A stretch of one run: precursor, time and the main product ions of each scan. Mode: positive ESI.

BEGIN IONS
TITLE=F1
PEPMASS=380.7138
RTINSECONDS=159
120.0827 11
121.0713 8
124.0886 7
136.0618 14
162.0774 14
169.1011 7
179.0612 7
183.1128 7
188.0538 7
192.0538 7
206.0642 20
226.0856 7
235.1108 7
252.0725 100
252.2020 9
253.0804 9
258.1079 12
313.1785 7
END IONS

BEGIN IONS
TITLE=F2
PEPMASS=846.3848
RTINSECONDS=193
245.0773 46
298.1360 24
344.1442 29
389.2134 38
400.2189 25
428.2113 32
430.1853 27
503.2433 30
559.2336 25
587.2321 28
588.2332 39
640.2555 36
658.2674 100
659.2708 29
753.3456 25
771.3503 65
772.3514 45
846.3820 70
END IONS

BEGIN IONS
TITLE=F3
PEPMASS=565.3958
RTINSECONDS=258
102.0637 12
105.0738 13
120.0796 10
121.0845 17
148.0581 10
158.0927 15
175.1151 12
179.0215 10
200.1093 11
235.1153 15
250.1136 10
374.1700 10
411.2557 10
431.3119 11
534.2275 10
542.2775 11
563.3741 32
565.3969 100
END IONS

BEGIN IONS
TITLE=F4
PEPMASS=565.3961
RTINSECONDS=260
86.0978 9
120.0770 16
123.1204 11
126.0246 10
127.0827 10
143.1147 9
148.0012 10
175.1195 19
187.0728 10
199.1434 11
200.1539 9
208.0656 11
271.2037 9
413.1317 9
462.1452 10
468.2118 9
563.3831 13
565.3931 100
END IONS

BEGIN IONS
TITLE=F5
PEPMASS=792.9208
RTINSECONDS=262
126.0209 22
159.1173 11
163.0555 12
170.1417 11
191.1431 12
229.1534 18
254.0583 11
355.2524 11
462.2682 49
463.2664 21
480.2785 100
481.2820 51
482.2765 16
498.2874 28
514.2901 12
516.3006 21
538.2817 51
554.2688 19
END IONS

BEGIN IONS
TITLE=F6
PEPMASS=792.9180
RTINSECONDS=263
85.0643 7
126.0238 9
328.9270 7
351.2080 7
355.2611 20
462.2646 35
463.2711 9
480.2766 100
481.2764 33
481.3397 7
482.2836 8
498.2892 16
499.3028 8
517.2983 9
538.2806 19
539.2764 12
552.2031 7
554.2615 8
END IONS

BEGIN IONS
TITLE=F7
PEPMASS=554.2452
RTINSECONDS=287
108.0904 7
126.0180 7
148.0048 9
155.0688 8
186.1253 7
202.1671 7
209.1540 7
403.1726 7
413.2639 9
426.2362 7
485.2461 9
502.2577 8
519.2350 8
520.2676 8
534.2557 8
536.2400 16
546.3523 7
554.2451 100
END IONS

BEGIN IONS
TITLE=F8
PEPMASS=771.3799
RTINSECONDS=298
79.0600 17
95.0840 15
145.1002 14
166.0851 17
180.0999 52
181.1094 32
183.1164 16
286.1722 18
287.1482 17
303.1694 100
304.1776 23
356.1327 52
357.1373 26
437.2435 18
479.2076 24
481.2208 29
521.3502 16
697.3511 19
END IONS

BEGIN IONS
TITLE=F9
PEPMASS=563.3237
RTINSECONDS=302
123.1174 22
133.0992 20
227.1822 23
239.1880 16
251.1820 19
271.1415 16
311.2273 15
333.2907 17
353.2749 23
393.3147 33
394.2416 19
394.3219 21
411.3257 100
412.3231 19
429.3400 30
447.3413 35
448.3531 19
560.3181 17
END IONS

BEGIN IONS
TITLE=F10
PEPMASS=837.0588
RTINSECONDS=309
355.2663 5
373.2719 12
374.2738 5
391.2817 4
393.2836 2
407.0056 2
425.2961 2
426.3223 4
429.2612 7
430.2623 3
431.2775 100
432.1667 2
432.2809 17
433.2858 3
632.4147 8
632.9141 7
652.9307 2
837.0542 3
END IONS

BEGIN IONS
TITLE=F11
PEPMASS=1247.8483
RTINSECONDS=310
373.2740 4
429.2617 34
430.2642 9
431.2764 100
432.2799 20
432.3520 3
433.2801 8
447.2662 9
631.9013 3
632.9112 5
836.5426 8
837.5500 42
837.6313 4
838.5488 23
839.5621 37
840.5689 22
841.5720 5
842.5690 4
END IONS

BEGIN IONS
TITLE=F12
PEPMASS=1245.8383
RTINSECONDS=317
392.2878 8
429.2631 40
431.2759 100
432.2838 21
447.2733 12
631.4077 7
631.9052 16
632.4136 60
632.9136 42
633.4199 32
835.5369 15
836.0607 17
836.5580 22
837.0537 18
837.5510 86
838.5510 25
839.5554 29
840.5624 16
END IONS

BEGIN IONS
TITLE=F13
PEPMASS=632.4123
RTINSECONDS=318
194.1281 5
223.1315 8
225.1031 4
355.2622 11
373.2742 9
391.2769 11
419.2471 4
430.7747 4
431.2794 13
432.2755 4
437.2723 4
446.7843 4
456.2755 5
476.8497 5
605.9019 5
622.3934 4
623.9478 4
632.4099 100
END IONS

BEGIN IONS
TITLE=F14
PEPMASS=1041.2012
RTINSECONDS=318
391.2816 16
623.4017 11
631.4021 11
632.4124 81
632.9119 100
633.2776 10
633.4157 51
633.9203 16
634.9081 17
817.5761 10
835.0168 11
836.5522 71
837.0580 37
837.5558 33
838.0739 26
839.0656 13
840.0447 10
909.8247 10
END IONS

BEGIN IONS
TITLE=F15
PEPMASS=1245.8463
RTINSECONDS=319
355.2636 17
429.2626 13
431.2752 34
631.4258 14
632.4136 19
632.9092 27
633.4268 13
633.8185 14
634.9019 13
836.5662 72
837.0538 36
837.5441 80
838.0690 28
838.5441 35
839.5646 100
840.5574 22
859.5678 15
1048.3577 13
END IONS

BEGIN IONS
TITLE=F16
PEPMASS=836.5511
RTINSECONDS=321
371.2509 2
372.2536 2
373.2711 2
389.2710 2
391.2792 2
408.2712 2
426.3216 3
429.2616 90
430.2651 17
431.2768 100
432.2797 20
433.2840 2
449.2877 3
470.2900 2
632.4163 4
632.9106 2
633.4103 2
836.5413 3
END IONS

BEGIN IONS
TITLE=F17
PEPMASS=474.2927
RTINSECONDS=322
113.0609 13
161.1298 20
185.1315 20
199.1487 12
221.0922 13
222.0420 13
235.1323 14
355.2567 19
428.3281 13
431.2736 100
432.2783 17
433.2779 20
445.2324 19
446.2682 13
449.2716 14
455.3297 13
463.2294 22
464.2380 13
END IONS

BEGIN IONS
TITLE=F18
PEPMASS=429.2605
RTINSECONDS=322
127.0712 7
140.0660 8
147.1146 10
153.0849 7
158.9994 8
159.1144 8
185.1420 8
203.1376 10
205.1969 8
230.1566 10
239.1922 8
242.2011 9
253.1498 10
256.2301 10
269.0638 8
365.0966 8
411.2424 8
429.2597 100
END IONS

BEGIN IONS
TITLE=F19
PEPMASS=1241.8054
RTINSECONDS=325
138.0708 2
323.4020 2
407.2678 2
407.3057 2
427.2393 2
429.2616 100
430.2622 30
431.2612 8
447.2703 3
448.2795 2
826.7021 2
833.0413 2
835.5305 49
836.4321 2
836.5320 25
837.5422 12
837.6342 2
838.5394 3
END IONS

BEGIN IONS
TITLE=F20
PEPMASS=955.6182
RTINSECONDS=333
133.1025 11
355.2624 24
373.2748 42
395.3312 23
413.3403 58
414.3409 20
431.3509 18
432.3545 16
475.2880 16
476.2984 11
493.2987 53
494.3014 18
511.3064 100
511.3575 10
512.3112 33
529.3074 13
857.6497 16
875.6628 12
END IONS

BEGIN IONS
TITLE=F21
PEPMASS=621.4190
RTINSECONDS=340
106.0478 8
129.1026 8
203.1716 13
253.1339 9
283.2267 9
305.0873 9
355.2628 13
377.0275 9
413.7420 9
432.3645 10
464.2373 10
474.0409 9
514.7216 9
540.0203 9
545.2930 9
558.7436 10
559.1633 9
621.4149 100
END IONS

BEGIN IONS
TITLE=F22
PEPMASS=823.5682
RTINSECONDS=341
357.2843 6
358.2852 12
375.2817 8
377.2353 6
426.3208 7
429.2612 7
430.2704 7
431.2779 100
431.5056 5
432.2790 24
433.2812 6
449.2681 9
450.2551 6
467.2713 6
567.2576 6
582.8544 5
820.4709 7
821.4442 6
END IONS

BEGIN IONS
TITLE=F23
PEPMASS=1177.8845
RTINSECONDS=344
82.0734 9
148.0749 8
201.1340 11
203.1774 8
205.0888 9
215.1793 12
283.2341 9
357.2791 100
358.2813 29
375.2905 19
376.2874 12
389.0022 8
548.7851 9
615.2397 9
738.3352 9
780.1674 9
785.5860 12
789.4288 11
END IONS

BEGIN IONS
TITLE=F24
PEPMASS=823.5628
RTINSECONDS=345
81.0646 11
120.0796 12
215.1328 13
221.1603 11
244.2072 13
299.2105 11
300.1809 13
356.2747 12
429.2525 18
431.2786 100
432.2766 50
433.2827 28
435.2677 11
449.2569 28
450.0979 14
631.8787 16
649.0936 14
679.8204 12
END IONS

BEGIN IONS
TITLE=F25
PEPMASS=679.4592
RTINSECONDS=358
73.9079 15
107.0841 11
138.0547 10
167.0755 12
219.1486 12
223.0947 10
233.8780 14
264.1371 10
299.1381 15
319.0844 11
365.2642 10
385.1540 11
453.1392 12
511.2285 10
517.0157 11
571.1133 12
621.4583 11
679.4594 100
END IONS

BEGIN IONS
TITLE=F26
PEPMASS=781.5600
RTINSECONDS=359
84.0809 12
227.1807 14
243.1704 12
259.1723 13
309.1197 25
321.1125 16
337.2525 36
355.2620 100
355.3330 13
356.2627 33
357.2780 22
373.2734 89
374.2766 39
391.2827 70
392.2922 24
543.7671 12
667.2369 12
680.8408 12
END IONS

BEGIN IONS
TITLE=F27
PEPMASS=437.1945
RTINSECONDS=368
93.9824 8
95.0900 7
109.1014 7
110.0699 7
131.0185 8
154.0434 7
156.0359 8
159.1266 8
184.0702 8
185.1343 7
197.0923 7
299.0421 7
300.1121 7
303.1174 11
304.1617 6
324.9454 7
402.1600 7
437.1928 100
END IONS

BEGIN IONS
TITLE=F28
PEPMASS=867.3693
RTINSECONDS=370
80.0654 3
151.1140 3
165.0646 3
190.1525 3
211.1511 3
271.1550 3
301.0665 3
310.9487 3
329.2557 3
373.2744 3
437.1906 6
453.1686 100
454.1702 42
455.1686 14
455.7581 3
456.1669 4
456.7941 3
729.0261 3
END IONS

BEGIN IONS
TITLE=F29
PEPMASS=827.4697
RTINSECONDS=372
115.9600 12
120.0824 13
201.0859 11
250.7990 12
252.8431 13
298.1965 17
330.1324 13
406.1715 13
411.0012 12
437.1913 100
438.1971 46
439.2022 25
469.1802 12
511.2595 14
604.3079 14
680.4258 12
681.6450 12
776.2186 12
END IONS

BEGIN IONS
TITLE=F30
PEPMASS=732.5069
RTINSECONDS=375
104.1122 16
116.0051 14
121.1041 16
135.1137 16
151.0823 14
175.1314 20
233.1837 17
282.2855 17
300.2899 37
306.3251 16
307.1607 16
318.2985 100
319.3034 31
340.2803 25
416.3466 16
437.1978 14
438.1837 18
568.2810 15
END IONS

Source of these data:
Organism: Mus musculus
Mass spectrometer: maXis
Extract: ethanol-water (9:1)
Genotype: specific pathogen free
Health: healthy
Method: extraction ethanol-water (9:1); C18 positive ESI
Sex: female
Study: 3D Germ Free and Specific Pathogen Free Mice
